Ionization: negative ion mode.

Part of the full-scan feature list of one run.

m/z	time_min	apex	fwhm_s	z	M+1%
115.919	17.84	1.0e2	3	-	-
102.947	17.84	9.8e1	2	-	-
135.900	17.84	6.3e1	5	-	-
125.872	17.85	1.8e2	7	-	-
207.833	17.85	6.6e1	11	-	-
126.882	17.86	7.2e1	3	-	-
201.800	17.87	3.0e2	2	-	-
116.925	17.87	2.5e2	6	1	16
193.813	17.87	1.7e2	3	-	-
166.833	17.87	7.7e1	2	-	-
163.844	17.87	7.0e1	6	-	-
161.845	17.87	6.6e1	4	-	-
164.832	17.88	4.8e2	4	-	-
134.892	17.88	2.3e2	2	-	-
241.793	17.88	1.5e2	3	1	20
158.846	17.88	1.4e2	3	-	-
162.834	17.89	7.6e2	3	-	-
198.807	17.89	6.5e1	3	-	-
314.735	17.89	6.5e1	4	-	-
312.740	17.89	5.3e1	3	-	-
141.867	17.89	6.5e1	5	-	-
178.833	17.89	6.2e1	3	-	-
279.763	17.89	5.8e1	4	-	-
143.864	17.89	5.1e1	3	-	-
127.869	17.91	1.1e2	7	-	-
126.880	17.91	9.4e1	5	-	-
207.829	17.91	7.5e1	5	-	-
128.878	17.92	6.7e1	9	-	-
253.836	17.94	5.6e1	9	-	-
297.824	17.95	6.4e1	6	-	-
136.908	17.96	7.8e1	10	-	-
218.864	17.97	6.0e1	4	-	-
173.869	17.99	8.8e1	23	-	-
180.898	17.99	7.9e1	9	-	-
218.867	17.99	6.7e1	11	-	-
352.847	17.99	6.0e1	5	-	-
174.874	17.99	5.9e1	6	-	-
263.865	18.00	1.2e2	17	-	-
262.857	18.00	9.6e1	16	-	-
102.947	18.00	1.6e2	19	-	-
